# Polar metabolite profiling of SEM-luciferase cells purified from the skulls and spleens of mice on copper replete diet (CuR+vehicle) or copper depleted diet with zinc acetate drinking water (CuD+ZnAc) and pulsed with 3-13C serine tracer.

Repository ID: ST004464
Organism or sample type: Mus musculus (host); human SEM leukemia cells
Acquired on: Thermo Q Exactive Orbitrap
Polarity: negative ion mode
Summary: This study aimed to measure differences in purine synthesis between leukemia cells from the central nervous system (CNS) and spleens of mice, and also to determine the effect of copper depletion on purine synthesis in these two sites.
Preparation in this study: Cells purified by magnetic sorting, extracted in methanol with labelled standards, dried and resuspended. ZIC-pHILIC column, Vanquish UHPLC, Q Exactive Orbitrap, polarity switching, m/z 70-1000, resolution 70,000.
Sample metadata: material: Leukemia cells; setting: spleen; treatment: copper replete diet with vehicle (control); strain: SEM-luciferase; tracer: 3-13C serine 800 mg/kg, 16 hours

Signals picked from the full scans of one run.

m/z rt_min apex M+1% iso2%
212.094 1.02 3.4e5 - -
185.083 1.02 3.3e5 - -
174.068 1.02 3.3e5 - -
228.090 1.02 3.2e5 - -
121.041 1.02 3.2e5 - -
183.068 1.02 3.1e5 - -
184.063 1.02 3.0e5 - -
203.094 1.02 2.9e5 - -
173.047 1.02 2.8e5 - -
149.047 1.02 2.7e5 - -
166.062 1.02 2.6e5 - -
135.057 1.02 2.5e5 - -
119.025 1.02 2.4e5 - -
110.036 1.02 2.3e5 - -
200.058 1.02 2.1e5 - -
152.047 1.02 2.1e5 - -
196.063 1.02 2.0e5 - -
133.041 1.02 2.0e5 - -
199.062 1.02 1.9e5 - -
215.093 1.02 1.8e5 - -
151.052 1.02 1.6e5 - -
116.026 1.02 1.5e5 - -
134.073 1.02 1.5e5 - -
203.058 1.02 1.4e5 - -
177.041 1.02 1.3e5 - -
197.083 1.02 1.3e5 - -
185.047 1.02 1.1e5 - -
230.011 1.02 1.1e5 - -
143.036 1.02 9.5e4 - -
203.987 1.02 7.6e4 - -
228.932 1.04 6.1e5 - -
178.015 1.04 8.2e4 - -
155.072 1.04 8.1e4 - -
209.003 1.06 9.5e4 - -
94.978 1.06 8.0e4 - -
290.033 1.06 7.8e4 - -
160.052 1.10 3.3e5 - -
118.005 1.10 8.2e4 - -
107.036 1.12 1.8e6 - -
145.052 1.12 6.8e5 - -
122.036 1.12 6.0e5 - -
108.020 1.12 3.7e5 - -
131.036 1.12 3.4e5 - -
161.047 1.12 3.1e5 - -
82.041 1.12 2.6e5 - -
125.036 1.12 2.2e5 - -
138.068 1.12 2.1e5 - -
95.025 1.12 2.0e5 - -
151.063 1.12 1.3e5 - -
257.116 1.12 7.7e4 - -
127.052 1.14 1.3e5 - -
365.178 1.14 8.5e4 - -
232.925 1.16 2.0e5 - -
125.900 1.16 1.8e5 - -
194.940 1.16 1.1e5 - -
253.145 1.16 1.0e5 - -
138.031 1.16 1.0e5 - -
235.134 1.16 8.9e4 - -
136.943 1.16 8.0e4 - -
128.036 1.18 3.1e6 - -
116.960 1.20 2.2e5 - -
244.906 1.20 1.8e5 - -
178.015 1.20 8.9e4 - -
121.052 1.22 7.3e5 - -
108.021 1.22 3.3e5 - -
184.968 1.22 2.7e5 - -
92.026 1.22 2.2e5 - -
97.041 1.22 1.5e5 - -
100.004 1.22 1.1e5 - -
160.950 1.22 7.5e4 - -
100.986 1.23 2.0e6 - -
138.942 1.23 1.5e5 - -
171.961 1.23 1.1e5 - -
177.092 1.23 9.6e4 - -
236.005 1.23 7.9e4 - -
114.936 1.27 2.2e5 - -
111.057 1.27 1.1e5 - -
178.934 1.27 9.8e4 - -
73.030 1.27 8.5e4 - -
80.012 1.29 6.4e5 - -
220.937 1.29 9.5e4 - -
94.978 1.29 9.0e4 - -
122.968 1.31 1.0e6 - -
204.914 1.31 2.9e5 - -
227.166 1.31 1.4e5 - -
169.087 1.31 1.1e5 - -
217.043 1.31 1.0e5 - -
395.152 1.33 8.2e4 - -
352.323 1.35 2.6e5 - -
125.900 1.35 1.7e5 - -
154.051 1.35 7.6e4 - -
132.057 1.39 1.3e6 - -
107.036 1.39 8.8e5 - -
171.068 1.39 6.7e5 - -
163.063 1.39 6.4e5 - -
145.052 1.39 5.7e5 - -
121.052 1.39 5.6e5 - -
157.052 1.39 4.4e5 - -
175.063 1.39 4.2e5 - -
159.068 1.39 4.0e5 - -
133.052 1.39 3.2e5 - -
118.041 1.39 2.8e5 - -
210.079 1.39 2.1e5 - -
202.036 1.39 8.0e4 - -
213.114 1.39 7.6e4 - -
239.129 1.41 8.4e4 - -
208.016 1.41 7.7e4 - -
166.958 1.43 3.6e5 - -
82.030 1.43 1.7e5 - -
82.961 1.43 1.3e5 - -
229.145 1.43 1.0e5 - -
243.124 1.43 7.8e4 - -
124.004 1.43 7.7e4 - -
123.020 1.43 7.5e4 - -
190.036 1.43 7.4e4 - -
268.925 1.45 1.1e5 - -
125.901 1.47 1.6e5 - -
368.318 1.47 1.4e5 - -
325.201 1.47 7.9e4 - -
139.010 1.47 7.9e4 - -
353.327 1.47 7.8e4 - -
188.940 1.49 4.8e5 - -
145.052 1.49 2.5e5 - -
228.013 1.49 1.7e5 - -
206.950 1.49 1.2e5 - -
216.089 1.49 1.2e5 - -
215.129 1.49 1.0e5 - -
270.208 1.49 9.7e4 - -
155.072 1.49 8.7e4 - -
235.134 1.49 8.2e4 - -
255.197 1.49 7.9e4 - -
137.941 1.51 1.5e6 - -
144.976 1.51 2.1e5 - -
213.012 1.51 1.8e5 - -
128.010 1.51 8.5e4 - -
139.023 1.51 8.1e4 - -
236.005 1.51 7.9e4 - -
162.960 1.53 1.0e6 - -
294.904 1.53 2.1e5 - -
124.002 1.55 1.1e5 - -
169.001 1.55 9.3e4 - -
325.205 1.55 8.8e4 - -
259.978 1.57 1.1e5 - -
200.174 1.57 1.1e5 - -
241.181 1.57 8.3e4 - -
357.000 1.57 8.1e4 - -
120.999 1.58 8.4e4 - -
134.973 1.60 1.4e5 - -
208.986 1.62 1.1e5 - -
226.997 1.64 2.9e5 - -
724.489 1.64 1.7e5 - -
592.868 1.64 1.7e5 - -
228.994 1.64 9.5e4 - -
332.175 1.66 6.2e5 - -
134.895 1.66 5.6e5 - -
839.570 1.66 4.8e5 - -
797.538 1.66 4.4e5 - -
819.523 1.66 2.9e5 48 -
416.762 1.66 2.6e5 - -
199.098 1.66 1.4e5 - -
834.534 1.68 2.3e6 66 -
773.540 1.68 1.1e6 68 -
769.508 1.68 5.1e5 50 -
817.508 1.68 3.0e5 - -
745.507 1.68 2.6e5 - -
534.303 1.68 2.6e5 - -
843.524 1.68 1.9e5 - -
881.523 1.68 1.7e5 - -
867.523 1.68 1.6e5 - -
465.306 1.70 1.8e6 30 -
484.307 1.70 8.7e5 24 -
768.553 1.70 4.9e5 - -
806.503 1.70 3.1e5 - -
434.310 1.70 2.8e5 - -
626.274 1.70 2.7e5 - -
793.508 1.70 2.6e5 - -
911.570 1.70 1.8e5 - -
295.138 1.70 1.7e5 - -
747.522 1.72 2.6e6 57 17
654.305 1.72 1.9e6 27 -
883.540 1.72 1.7e6 61 -
473.284 1.72 1.0e6 28 -
838.567 1.72 9.4e5 - -
857.525 1.72 9.2e5 - -
859.540 1.72 8.2e5 56 -
790.552 1.72 7.6e5 46 -
808.517 1.72 6.5e5 55 -
392.762 1.72 6.2e5 - -
771.523 1.72 5.9e5 73 -
404.762 1.72 5.5e5 51 -
784.519 1.72 5.4e5 46 -
461.250 1.72 5.1e5 - -
833.521 1.72 5.1e5 - -
832.517 1.72 4.8e5 - -
98.398 1.72 4.7e5 - -
353.217 1.72 4.1e5 - -
746.516 1.72 3.8e5 - -
795.523 1.72 3.6e5 - -
98.396 1.72 3.6e5 - -
782.504 1.72 3.5e5 49 -
908.541 1.72 3.3e5 71 -
865.508 1.72 2.5e5 - -
255.088 1.72 2.3e5 - -
824.551 1.72 1.4e5 - -
861.556 1.74 2.1e6 47 29
750.550 1.74 1.4e6 - -
764.529 1.74 1.4e6 50 -
284.260 1.74 9.7e5 23 -
327.181 1.74 9.6e5 - -
312.292 1.74 8.7e5 25 -
760.519 1.74 7.5e5 59 63
645.171 1.74 3.1e5 - -
305.249 1.74 3.1e5 - -
698.518 1.74 2.5e5 - -
98.509 1.74 2.4e5 - -
270.135 1.74 2.3e5 - -
98.508 1.74 1.9e5 - -
265.148 1.76 2.7e6 14 -
766.545 1.76 2.5e6 - -
844.577 1.76 2.1e6 55 -
722.518 1.76 1.0e6 - -
269.249 1.76 7.9e5 - -
456.964 1.76 6.0e5 - -
331.265 1.76 3.8e5 - -
307.082 1.76 3.2e5 - -
123.057 1.76 3.2e5 - -
101.036 1.76 2.7e5 - -
350.308 1.76 2.2e5 - -
337.206 1.76 2.2e5 - -
281.249 1.78 2.6e6 21 -
846.593 1.78 2.3e6 - -
538.155 1.78 1.5e6 - -
868.577 1.78 1.4e6 59 -
888.567 1.78 8.4e5 - -
328.287 1.78 8.1e5 - -
738.512 1.78 7.8e5 - -
297.244 1.78 7.5e5 - -
350.015 1.78 7.4e5 - -
303.234 1.78 6.2e5 - -
858.529 1.78 5.2e5 - -
892.575 1.78 4.9e5 - -
828.580 1.78 4.8e5 - -
299.150 1.78 4.1e5 - -
615.173 1.78 3.9e5 - -
723.985 1.78 3.6e5 - -
282.281 1.78 3.5e5 - -
332.676 1.78 3.1e5 - -
152.985 1.78 2.9e5 - -
312.974 1.78 2.9e5 - -
250.145 1.78 2.4e5 - -
243.017 1.80 2.6e6 - -
423.027 1.80 2.4e6 - -
391.025 1.80 2.1e6 19 -
335.010 1.80 1.9e6 - -
248.080 1.80 1.9e6 35 -
870.593 1.80 1.7e6 56 28
821.579 1.80 1.6e6 30 -
244.009 1.80 1.4e6 - -
224.003 1.80 1.3e6 - -
866.561 1.80 1.1e6 54 -
269.132 1.80 1.1e6 - -
241.218 1.80 1.0e6 - -
228.023 1.80 9.8e5 - -
132.057 1.80 9.5e5 - -
378.975 1.80 8.5e5 - -
123.015 1.80 8.2e5 - -
385.201 1.80 8.1e5 - -
848.605 1.80 7.7e5 - -
740.527 1.80 7.4e5 - -
382.999 1.80 7.1e5 - -
268.983 1.80 6.5e5 - -
447.135 1.80 6.1e5 - -
388.062 1.80 5.9e5 - -
907.537 1.80 5.6e5 - -
236.106 1.80 5.0e5 - -
894.591 1.80 4.4e5 - -
299.260 1.80 4.2e5 - -
327.234 1.80 4.1e5 - -
311.296 1.80 4.1e5 - -
214.145 1.80 3.9e5 - -
311.224 1.80 3.8e5 - -
815.033 1.80 3.8e5 - -
878.978 1.80 3.6e5 - -
156.996 1.80 3.1e5 - -
717.183 1.80 2.9e5 - -
856.613 1.80 2.6e5 - -
726.548 1.80 2.4e5 - -
168.009 1.80 2.3e5 - -
842.562 1.82 3.2e6 50 -
408.982 1.82 2.7e6 - -
251.096 1.82 2.2e6 - -
789.555 1.82 2.1e6 - -
379.033 1.82 2.1e6 - -
180.013 1.82 1.9e6 - -
279.233 1.82 1.4e6 - -
763.567 1.82 1.3e6 - -
279.161 1.82 8.2e5 - -
313.165 1.82 7.7e5 - -
369.981 1.82 6.7e5 - -
341.061 1.82 5.9e5 - -
383.009 1.82 5.8e5 - -
723.521 1.82 4.7e5 - -
291.161 1.82 4.7e5 - -
257.990 1.82 4.6e5 - -
193.160 1.82 4.5e5 - -
353.975 1.82 3.9e5 - -
154.994 1.82 3.5e5 - -
167.017 1.82 2.6e5 - -
758.505 1.82 2.1e5 - -
393.770 1.83 8.4e5 - -
226.009 1.83 7.7e5 - -
334.002 1.83 5.2e5 - -
325.167 1.83 5.1e5 - -
253.218 1.83 5.0e5 - -
724.489 1.83 4.2e5 - -
150.015 1.83 2.7e5 - -
485.993 1.85 2.7e6 - -
818.560 1.85 2.2e6 53 -
336.022 1.85 9.5e5 - -
794.561 1.85 8.5e5 58 -
168.966 1.85 6.9e5 - -
739.515 1.85 5.3e5 - -
470.757 1.85 4.7e5 - -
393.264 1.85 4.2e5 - -
277.145 1.85 4.0e5 - -
390.241 1.85 4.0e5 - -
114.936 1.85 3.4e5 - -
763.517 1.85 3.1e5 - -
120.999 1.85 2.7e5 - -
864.574 1.85 2.7e5 - -
820.576 1.87 2.7e6 - -
352.972 1.87 2.0e6 - -
455.973 1.87 1.3e6 - -
764.569 1.87 7.4e5 - -
337.014 1.87 7.0e5 - -
232.080 1.87 6.4e5 - -
179.018 1.87 5.7e5 - -
422.762 1.87 5.6e5 - -
283.192 1.87 5.6e5 - -
338.108 1.87 5.4e5 - -
421.228 1.87 5.3e5 - -
378.807 1.87 4.6e5 - -
890.561 1.87 4.3e5 - -
214.001 1.87 4.2e5 - -
313.239 1.87 3.6e5 - -
316.011 1.87 3.5e5 - -
423.238 1.87 3.4e5 - -
244.018 1.87 3.2e5 - -
225.010 1.87 2.9e5 - -
313.175 1.87 2.8e5 - -
108.004 1.87 2.5e5 - -
506.979 1.89 2.2e6 23 -
847.597 1.89 1.2e6 - -
416.948 1.89 1.0e6 - -
298.157 1.89 9.5e5 - -
536.506 1.89 5.7e5 - -
332.975 1.89 5.6e5 - -
229.017 1.89 5.5e5 - -
327.191 1.89 4.2e5 - -
804.581 1.89 4.1e5 - -
806.596 1.89 3.2e5 - -
829.584 1.89 3.2e5 - -
716.527 1.89 3.1e5 - -
422.974 1.91 2.0e6 - -
482.757 1.91 1.8e6 48 -
456.976 1.91 1.6e6 - -
767.549 1.91 1.4e6 - -
85.004 1.91 8.9e5 - -
290.991 1.91 5.2e5 - -
241.073 1.91 4.5e5 - -
230.995 1.91 4.3e5 - -
309.985 1.91 3.8e5 - -
277.991 1.91 3.6e5 - -
265.029 1.93 3.2e6 16 -
422.959 1.93 8.9e5 - -
503.974 1.93 7.3e5 - -
851.004 1.93 5.1e5 - -
744.556 1.93 4.6e5 - -
273.478 1.93 3.6e5 - -
854.597 1.93 3.6e5 - -
349.978 1.95 1.2e6 - -
742.543 1.95 1.1e6 55 -
366.983 1.95 7.4e5 - -
249.150 1.95 6.9e5 - -
470.256 1.95 6.8e5 - -
639.902 1.95 6.1e5 - -
486.996 1.95 5.6e5 - -
505.970 1.95 3.7e5 - -
94.113 1.95 3.6e5 - -
287.223 1.95 3.5e5 - -
776.560 1.95 3.4e5 - -
735.177 1.95 3.3e5 - -
481.750 1.95 2.5e5 - -
229.987 1.95 2.5e5 - -
351.980 1.97 3.2e6 29 -
276.988 1.97 2.3e6 - -
185.969 1.97 1.0e6 - -
410.979 1.97 7.8e5 - -
458.971 1.97 7.6e5 - -
251.483 1.97 7.2e5 - -
